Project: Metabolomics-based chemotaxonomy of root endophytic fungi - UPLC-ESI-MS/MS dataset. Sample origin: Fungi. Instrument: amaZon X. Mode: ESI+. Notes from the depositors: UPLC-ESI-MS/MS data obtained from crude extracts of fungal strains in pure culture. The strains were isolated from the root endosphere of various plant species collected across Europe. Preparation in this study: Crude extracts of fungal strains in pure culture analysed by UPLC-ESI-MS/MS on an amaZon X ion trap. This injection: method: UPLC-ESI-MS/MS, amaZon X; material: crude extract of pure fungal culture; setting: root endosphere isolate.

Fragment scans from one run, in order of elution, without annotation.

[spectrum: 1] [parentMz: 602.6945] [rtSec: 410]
m/z       abundance
-------------------
586.2881  15
584.2155  24
583.0753  16
568.3161  8
565.0674  13
558.0406  10
555.7599  8
544.1697  22
543.2900  28
542.3253  90
541.2033  10
441.3591  9
399.3432  26
398.3026  100
396.2990  8
380.2700  25
367.2753  8
366.3384  11

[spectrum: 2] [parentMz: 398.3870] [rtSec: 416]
m/z       abundance
-------------------
396.3324  67
383.3213  27
382.3626  100
328.2715  66
327.3198  42
327.1146  27
255.1373  36
254.0844  42
253.1216  56
252.7406  37
234.0532  43
208.9280  26
201.0215  33
157.1932  95
152.0844  43
147.0504  43
143.0904  53
126.1474  42

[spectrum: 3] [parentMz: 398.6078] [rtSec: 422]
m/z       abundance
-------------------
396.2575  29
384.2736  31
383.2415  62
382.2061  21
380.2353  17
379.2881  24
327.2408  70
253.1937  42
197.0878  29
183.0572  23
161.0691  21
159.1404  36
157.0652  100
147.1423  28
145.0937  44
142.1212  39
127.9639  17
126.1468  35

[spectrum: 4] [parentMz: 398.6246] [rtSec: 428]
m/z       abundance
-------------------
383.1875  34
382.2120  27
381.2971  26
380.3732  31
379.3210  30
353.9810  17
328.2526  27
327.2515  100
271.0797  16
253.1409  27
197.0565  27
167.0576  15
161.1626  22
159.0511  30
157.0677  62
142.0908  16
133.0227  19
126.1036  25

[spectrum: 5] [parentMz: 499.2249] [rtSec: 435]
m/z       abundance
-------------------
483.1513  7
482.2124  32
481.2042  100
480.1981  16
467.1404  7
464.1985  14
463.2058  42
455.1553  23
454.2102  11
449.1523  8
439.2044  7
438.1501  16
437.1418  56
411.1638  15
399.1485  12
381.1765  7
285.1571  21
211.0117  8

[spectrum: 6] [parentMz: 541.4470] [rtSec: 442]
m/z       abundance
-------------------
525.2571  7
524.2166  39
523.1954  100
522.2144  5
496.3867  17
495.4078  46
396.3299  10

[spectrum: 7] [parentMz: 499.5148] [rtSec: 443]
m/z       abundance
-------------------
483.1851  100
482.1794  21
481.1094  62
480.2566  10
465.2222  89
463.1405  13
455.1228  11
451.2206  17
438.1395  9
437.1576  41
433.2260  27
427.1558  21
419.1191  8
411.1207  10
401.1918  8
383.1373  16
285.1007  26
211.0832  10

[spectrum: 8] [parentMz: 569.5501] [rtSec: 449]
m/z       abundance
-------------------
511.2667  8
510.2427  37
509.3147  100
353.1977  14

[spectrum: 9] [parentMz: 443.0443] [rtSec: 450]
m/z       abundance
-------------------
426.2466  14
425.1790  40
424.2528  31
423.2484  100
407.2321  20
406.2637  11
405.2431  30
387.2083  8
381.3019  12
381.0849  8
313.1898  9
283.0994  9
262.2234  11
261.1577  97
260.1653  8
259.1539  11
190.1150  21
189.0828  72

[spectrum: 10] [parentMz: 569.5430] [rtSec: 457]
m/z       abundance
-------------------
551.1115  5
511.2336  7
510.2670  27
509.2733  100
353.1594  12

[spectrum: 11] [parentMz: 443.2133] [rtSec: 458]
m/z       abundance
-------------------
426.2766  36
425.2429  66
424.2398  44
423.2294  92
408.2275  22
407.2626  48
406.2600  11
405.2742  25
395.2499  9
389.2530  9
387.2570  17
311.1602  14
262.1987  19
261.1553  100
229.1203  7
218.1229  9
189.0903  8
153.1399  12

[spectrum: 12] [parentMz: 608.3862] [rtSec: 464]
m/z       abundance
-------------------
589.2268  10
565.1072  9
564.1512  16
520.2194  34
499.0964  15
482.0959  11
481.1263  68
464.1249  11
463.1447  61
455.1326  12
438.1235  23
437.1441  100
420.1404  9
419.1215  41
411.2197  13
393.1984  32
301.1653  12
269.0859  9

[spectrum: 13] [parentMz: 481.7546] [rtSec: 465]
m/z       abundance
-------------------
465.1920  82
464.1651  32
463.1378  100
462.1764  10
451.1506  10
447.1272  11
445.1368  13
439.1502  13
438.1607  11
437.1690  32
421.1992  49
419.2107  13
401.1786  14
395.2320  25
325.0849  18
285.0492  14
283.1621  10
191.0093  12

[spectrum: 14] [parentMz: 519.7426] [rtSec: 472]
m/z       abundance
-------------------
501.1992  7
485.2159  10
484.1952  30
483.2334  100
466.2718  5
465.2455  11

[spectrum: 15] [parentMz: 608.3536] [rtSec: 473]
m/z       abundance
-------------------
591.0938  26
590.3737  16
590.1389  26
589.2152  55
573.1994  13
571.0572  13
565.1437  16
564.1664  46
563.1382  14
562.2286  20
546.1050  14
520.2345  100
514.6710  16
481.0739  23
464.2116  16
463.1294  13
437.1533  39
393.1736  26

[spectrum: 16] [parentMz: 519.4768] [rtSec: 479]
m/z       abundance
-------------------
503.1675  7
502.1776  35
501.1869  100
500.1985  27
485.2075  25
484.1869  41
483.2149  95
482.1328  13
477.1285  10
476.1988  5
475.1339  5
474.1415  5
471.1632  12
469.2412  6
466.1958  8
465.2324  16
433.2339  5
383.1191  6

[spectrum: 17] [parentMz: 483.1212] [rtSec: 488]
m/z       abundance
-------------------
466.0806  29
465.1070  94
464.1443  6
463.1764  12
440.1062  5
439.1868  20
437.1752  6
422.1804  29
421.1882  71
396.2159  22
395.2108  100
378.2850  5
377.1891  8
353.2064  10
286.1666  6
285.1326  35

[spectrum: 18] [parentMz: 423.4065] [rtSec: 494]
m/z       abundance
-------------------
407.2921  32
407.0708  27
406.2146  65
405.2021  90
401.1302  25
388.3552  22
371.1346  24
369.0832  49
363.3536  22
351.0981  100
333.1965  23
317.0817  30
305.1748  35
296.1276  32
295.0745  94
291.1323  29
277.0569  61
223.0492  24

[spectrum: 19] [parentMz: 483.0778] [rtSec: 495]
m/z       abundance
-------------------
466.2021  25
465.1357  100
463.2120  21
439.1422  12
438.1259  6
437.1266  13
433.0559  6
422.1465  26
421.1803  70
419.1889  6
396.2035  23
395.1628  92
377.1443  10
354.2530  6
353.1744  12
333.2037  14
286.1140  6
285.1497  18

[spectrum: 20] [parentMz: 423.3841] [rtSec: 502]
m/z       abundance
-------------------
406.1704  21
405.2457  100
404.2227  31
403.2089  34
395.2038  8
387.3118  22
378.2622  13
377.2707  15
361.1802  8
351.2003  8
339.1044  13
305.2238  8
296.1361  8
285.1204  12
283.0913  10
271.1367  12
191.0036  9
153.0025  12

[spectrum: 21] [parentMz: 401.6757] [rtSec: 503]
m/z       abundance
-------------------
385.1907  17
384.2047  23
383.1759  75
382.0540  23
373.1558  17
357.1957  38
354.0182  19
342.0536  19
333.1647  16
329.0581  37
310.9964  29
272.1289  26
255.0571  21
213.0374  20
201.0596  100
183.0548  18
147.0992  17
136.0844  19

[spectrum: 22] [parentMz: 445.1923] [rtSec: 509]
m/z       abundance
-------------------
428.2618  18
427.2242  100
426.2841  5
425.2939  8
409.2374  5
259.2048  16

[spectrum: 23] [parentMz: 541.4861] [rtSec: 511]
m/z       abundance
-------------------
525.1768  15
524.2136  53
523.2000  100
522.4305  10
522.1495  35
511.2480  29
509.1475  26
496.1927  25
491.1044  10
481.2669  10
479.1625  11
463.1209  9
460.2146  21
459.1868  39
330.1236  10
316.1273  12
315.1029  27
219.0527  9

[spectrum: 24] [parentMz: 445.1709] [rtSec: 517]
m/z       abundance
-------------------
428.3148  18
427.2324  100
426.2152  20
425.2657  69
411.1539  8
409.2636  17
408.2632  5
407.2357  14
333.1648  5
285.1689  6
281.1139  5
275.1837  7
263.1330  6
262.1238  14
261.1275  87
259.2449  5
211.0280  9
179.0351  6

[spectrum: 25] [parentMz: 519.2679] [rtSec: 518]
m/z       abundance
-------------------
502.2058  31
501.1937  100
500.1820  12
484.2240  20
483.2237  63
473.0940  6
471.2838  6
430.1951  11
429.1888  46

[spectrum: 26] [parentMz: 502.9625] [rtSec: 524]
m/z       abundance
-------------------
486.2365  4
485.2270  23
484.1899  34
483.2255  100
472.2503  8
471.2404  36
468.2845  5
467.2097  13
466.2516  13
465.2277  41
454.2109  11
453.2636  29
210.9940  4

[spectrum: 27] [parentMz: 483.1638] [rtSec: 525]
m/z       abundance
-------------------
466.2162  29
465.1849  100
464.0487  6
463.1826  25
451.1514  12
434.3056  6
433.1885  16
421.2028  15
419.1296  6
401.1389  25
395.2460  12
383.1457  30
373.1432  9
370.1310  7
369.1345  21
355.1457  6
213.0779  6
211.0422  12

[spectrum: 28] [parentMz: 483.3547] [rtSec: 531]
m/z       abundance
-------------------
467.2253  54
466.2368  26
465.1987  100
464.1588  13
463.1441  29
451.1836  13
433.2032  16
423.2785  68
421.0769  14
402.1652  11
401.1612  51
395.1917  18
384.2026  22
383.1738  65
373.2147  13
370.1626  21
369.1710  48
211.0407  11

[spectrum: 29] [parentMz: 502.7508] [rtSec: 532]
m/z       abundance
-------------------
485.2209  13
484.2218  32
483.2247  100
471.2550  4
466.2541  7
465.2516  16

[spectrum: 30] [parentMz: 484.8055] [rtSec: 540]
m/z       abundance
-------------------
468.2140  30
467.1967  93
454.2160  6
453.2367  14
441.2708  6
436.1674  6
435.1944  21
430.1789  24
429.1723  95
386.1600  24
385.1997  100
371.1402  9
293.1607  7
267.1133  15
253.0663  5
211.0747  19
197.0227  20
165.0445  6

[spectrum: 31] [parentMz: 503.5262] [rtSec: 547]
m/z       abundance
-------------------
486.2070  15
485.2200  64
469.2574  4
468.2068  38
467.2754  100

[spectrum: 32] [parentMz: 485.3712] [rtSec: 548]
m/z       abundance
-------------------
469.2753  5
468.2302  29
467.2420  100
435.1869  5
429.1733  17
386.1825  5
385.1497  18
267.0297  7
211.0211  5
196.9869  5

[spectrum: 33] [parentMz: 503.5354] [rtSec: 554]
m/z       abundance
-------------------
487.2578  10
486.2426  18
485.2181  80
484.2511  5
469.2455  16
468.2399  38
467.2506  100

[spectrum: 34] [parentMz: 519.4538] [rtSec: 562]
m/z       abundance
-------------------
502.2178  31
501.2151  100
485.2259  6
484.2305  10
483.1768  16
475.2171  10

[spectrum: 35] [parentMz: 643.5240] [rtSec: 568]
m/z       abundance
-------------------
627.2100  9
626.2288  36
625.2288  100
600.2716  12
599.2169  26
598.2843  4
495.2394  4
494.2414  5
338.2333  6
307.0878  6
306.0114  11
288.0752  13

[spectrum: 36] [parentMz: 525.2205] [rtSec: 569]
m/z       abundance
-------------------
508.2329  47
507.2155  100
506.1986  25
505.3282  30
495.2443  21
475.2474  35
472.2336  18
457.2305  22
449.1844  18
441.1232  29
411.2947  18
398.0014  20
384.2512  17
383.2074  40
375.2712  22
314.1600  25
267.1143  27
218.9778  30

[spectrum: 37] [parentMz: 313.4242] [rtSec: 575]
m/z       abundance
-------------------
296.1454  12
295.1481  54
277.2126  14
267.2026  100
257.0768  18
253.1365  22
251.1173  14
243.1188  12
229.1335  11
228.1342  32
227.1696  42
225.0987  17
213.0486  11
211.1223  18
187.1864  11
185.0567  9
171.1094  10
161.1493  11

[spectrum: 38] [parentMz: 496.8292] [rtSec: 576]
m/z       abundance
-------------------
480.2847  6
479.3312  27
478.3127  100
453.1500  8
421.1724  15
236.1070  9

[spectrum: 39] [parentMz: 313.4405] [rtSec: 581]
m/z       abundance
-------------------
296.1722  11
295.1782  55
277.1741  21
267.1517  100
257.0914  30
253.1434  32
243.0626  9
239.1240  12
231.1157  14
228.1440  34
227.1820  54
225.0979  17
213.1121  14
211.1588  16
197.1865  12
187.1133  12
171.0865  17
161.1287  9

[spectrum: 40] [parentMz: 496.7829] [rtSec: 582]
m/z       abundance
-------------------
480.3326  8
479.3162  31
478.3158  100
465.1567  14
454.1945  9
453.1597  53
422.2032  20
421.1933  66
403.1839  5
285.1329  8
236.1135  10

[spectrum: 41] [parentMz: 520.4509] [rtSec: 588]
m/z       abundance
-------------------
504.2576  4
503.3025  28
502.2917  100
184.0373  27

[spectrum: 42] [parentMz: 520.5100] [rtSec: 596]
m/z       abundance
-------------------
503.2790  12
502.2672  40
501.2615  7
476.1845  4
431.2404  6
398.2347  15
397.2111  13
270.1964  5
269.1898  7
245.9830  100
209.1370  4
208.1617  8
184.0544  11

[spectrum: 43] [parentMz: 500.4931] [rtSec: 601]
m/z       abundance
-------------------
484.2642  4
483.2042  28
482.2105  100
259.2148  6
257.1970  5
224.0137  23

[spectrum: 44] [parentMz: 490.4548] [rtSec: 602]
m/z       abundance
-------------------
474.2888  6
473.2328  27
472.2452  100
456.2653  6
455.2774  29
454.2741  82
437.2818  7
436.2900  18
292.0756  8
256.0906  4

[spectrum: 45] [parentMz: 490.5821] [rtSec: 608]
m/z       abundance
-------------------
474.2967  6
473.2190  29
472.2369  100
456.2622  5
455.2519  27
454.2652  100
437.2361  6
436.2839  16
316.1312  4
292.0742  8
256.0170  4

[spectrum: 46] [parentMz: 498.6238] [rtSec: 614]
m/z       abundance
-------------------
482.2699  11
481.3070  27
480.3333  100
453.2061  7
421.1628  10
236.1170  10

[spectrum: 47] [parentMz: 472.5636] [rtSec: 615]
m/z       abundance
-------------------
456.2869  6
455.2470  35
454.2563  100
316.1165  12

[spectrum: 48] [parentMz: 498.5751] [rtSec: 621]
m/z       abundance
-------------------
481.3511  28
480.3486  100
236.1127  11

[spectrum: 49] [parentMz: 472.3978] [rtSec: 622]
m/z       abundance
-------------------
456.2248  9
455.2634  48
454.2462  100
453.3275  12
440.2791  26
429.3041  4
316.0526  9
291.1754  13
273.1315  4
208.1604  4

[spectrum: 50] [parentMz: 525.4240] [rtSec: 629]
m/z       abundance
-------------------
509.2662  8
508.2057  18
507.2612  100
506.2566  12
494.2122  11
493.2204  36
492.0757  11
477.3032  9
475.1684  17
462.0902  13
461.2147  25
445.2015  16
428.1091  9
394.2711  20
393.3055  62
357.1780  14
180.9847  17
174.0710  9

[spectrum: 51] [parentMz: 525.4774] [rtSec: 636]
m/z       abundance
-------------------
509.2061  13
508.2012  24
507.2311  100
497.1467  8
493.2528  36
491.6017  8
480.2724  9
476.2345  10
475.2077  23
467.2703  10
465.2098  9
464.2699  17
461.2135  30
443.2606  12
435.1805  8
393.2625  53
367.2486  9
180.9505  17

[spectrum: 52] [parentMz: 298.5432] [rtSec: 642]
m/z       abundance
-------------------
282.0624  26
279.1975  100
278.1157  15
268.3345  35
172.1473  14
163.0166  4
121.0529  25

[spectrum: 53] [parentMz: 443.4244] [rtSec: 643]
m/z       abundance
-------------------
426.2577  31
425.2642  100
423.2432  7
168.0648  7
167.0602  58

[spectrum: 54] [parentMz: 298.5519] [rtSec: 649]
m/z       abundance
-------------------
281.0844  21
280.2723  47
279.1767  100
270.2184  25
268.1468  12
264.2098  5
261.1263  37
256.7092  8
243.1964  15
233.2405  7
227.1469  13
219.0844  8
217.1494  5
183.0875  74
180.9908  5
164.9282  14
138.9282  5
109.0843  8

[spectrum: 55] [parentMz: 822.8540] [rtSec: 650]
m/z       abundance
-------------------
766.2543  11
765.2549  42
764.3318  100
663.2466  43
662.2759  12
661.2546  41
645.2917  10
603.2120  7
599.2639  8
563.2113  6
561.1770  7
400.1543  15
384.1823  13
266.0635  4

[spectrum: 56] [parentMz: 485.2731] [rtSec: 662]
m/z       abundance
-------------------
468.2520  29
467.2272  100
466.3120  7
453.2414  8
439.2346  5
436.2537  4
435.2355  4
429.2020  10
427.2667  9
386.1685  4
385.1342  13
267.0812  4
230.1462  5
217.1227  5
211.0261  4

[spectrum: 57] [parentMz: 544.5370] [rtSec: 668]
m/z       abundance
-------------------
529.3859  5
526.2413  7
525.1958  6
485.1993  13
411.2831  18
394.2344  7
393.2453  23
379.3486  6
378.2655  29
377.3006  100
375.2117  5
269.0717  4
267.1573  5
251.0424  5
199.1621  6
175.1304  11
173.0558  5

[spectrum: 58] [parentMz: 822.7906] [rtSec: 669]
m/z       abundance
-------------------
806.2855  13
805.3036  44
804.3322  100
718.2680  4
717.2950  28
716.3126  57
661.2382  9
645.2737  10
643.2889  5
555.2092  5
384.1334  5

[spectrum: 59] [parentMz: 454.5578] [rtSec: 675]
m/z       abundance
-------------------
438.2521  5
437.2736  29
436.2605  100
298.1024  5
286.0970  6
256.0448  16
230.9901  4
230.0570  34

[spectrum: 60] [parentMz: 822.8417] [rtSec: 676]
m/z       abundance
-------------------
805.2938  7
804.2935  12
722.3083  9
663.2554  11
662.3043  29
661.2360  100
646.2493  13
645.2834  52
562.1981  10
561.1218  27
545.2928  13
402.1732  9
401.1512  9
400.1609  36
385.1466  15
384.1504  71
282.0406  9
266.0895  13

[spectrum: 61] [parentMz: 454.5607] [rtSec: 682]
m/z       abundance
-------------------
438.2540  13
437.2560  38
436.2490  100
435.1590  5
394.3387  5
393.2714  22
375.2907  10
340.0499  4
314.1089  5
286.1417  8
256.0277  12
231.0819  7
230.0582  23

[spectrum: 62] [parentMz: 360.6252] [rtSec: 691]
m/z       abundance
-------------------
344.1477  100
342.9583  13
288.1779  18
209.2088  21

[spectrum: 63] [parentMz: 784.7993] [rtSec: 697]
m/z       abundance
-------------------
757.3651  4
756.2961  16
623.2013  8
542.0983  6
541.0979  19
524.1651  4
523.2053  28
495.0979  5
363.1420  5
362.1701  10
263.1002  17
262.0525  100
245.1164  7
244.0758  54
234.0650  5
233.2654  4

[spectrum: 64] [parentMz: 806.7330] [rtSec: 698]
m/z       abundance
-------------------
646.2570  31
645.2344  100
546.1871  9
545.2049  40
402.1445  5
385.1621  17
384.1410  80
284.0714  6
266.0634  13

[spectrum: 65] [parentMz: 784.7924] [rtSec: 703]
m/z       abundance
-------------------
756.1534  9
623.2125  10
541.1072  18
524.1571  5
523.2123  26
495.2658  5
494.9548  5
441.2307  4
362.1402  14
263.0734  15
262.0848  100
245.0924  8
244.1329  56
234.1267  8

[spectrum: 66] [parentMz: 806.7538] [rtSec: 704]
m/z       abundance
-------------------
647.2293  6
646.2170  37
645.2440  100
546.1797  11
545.2047  43
402.1393  6
385.1567  19
384.1554  86
284.0707  5
266.0580  10

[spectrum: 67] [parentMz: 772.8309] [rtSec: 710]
m/z       abundance
-------------------
646.2527  17
645.2385  43
613.2465  4
612.2637  27
611.2681  100
546.1553  5
545.2474  15
512.2609  9
511.2336  34
385.1517  19
384.1692  79
351.2531  7
350.1361  37
284.0948  6
266.0975  13

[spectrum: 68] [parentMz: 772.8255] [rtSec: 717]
m/z       abundance
-------------------
646.2382  15
645.2326  43
612.2463  32
611.2792  100
546.2067  5
545.1946  14
512.2148  6
511.2494  28
402.1344  4
386.1389  5
385.1815  18
384.1577  89
351.1588  7
350.1877  32
284.1086  6
266.0558  13

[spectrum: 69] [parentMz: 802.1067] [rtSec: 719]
m/z       abundance
-------------------
785.2912  52
784.3466  100

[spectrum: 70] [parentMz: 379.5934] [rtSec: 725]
m/z       abundance
-------------------
309.2083  100
296.2283  21
295.2148  72
283.1973  23
267.2010  20
255.1610  18
254.1294  30
253.1522  87
239.1055  26
213.1222  19
201.1159  22
199.1300  28
187.1614  19
185.2153  19
173.1113  21
159.1024  18
145.1080  56
131.0764  18

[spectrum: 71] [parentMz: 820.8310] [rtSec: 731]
m/z       abundance
-------------------
661.2266  6
660.2406  31
659.2523  100
560.2092  7
559.2281  16
546.1840  4
545.1991  13
399.1563  10
398.1449  67
385.1494  9
384.1246  26
266.0591  6

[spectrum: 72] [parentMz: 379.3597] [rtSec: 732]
m/z       abundance
-------------------
309.2186  28
295.1193  15
293.1899  29
267.1074  14
254.2021  16
253.1704  86
251.1049  29
225.1090  14
211.1279  29
199.1035  17
197.1091  42
185.1243  28
172.1029  19
171.1039  100
160.1165  19
159.0587  100
157.1181  82
145.0893  14

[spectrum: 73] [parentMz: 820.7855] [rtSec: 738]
m/z       abundance
-------------------
661.2968  12
660.2787  34
659.2645  100
561.1615  6
560.2308  8
559.2102  23
545.1998  14
400.1335  8
399.1808  15
398.1580  65
385.1274  6
384.1643  25
280.1050  4
266.0838  5

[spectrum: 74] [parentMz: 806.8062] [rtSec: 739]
m/z       abundance
-------------------
647.2047  5
646.2292  32
645.2434  100
546.1885  9
545.2105  32
385.1351  19
384.1310  74
284.1120  5
266.1005  9
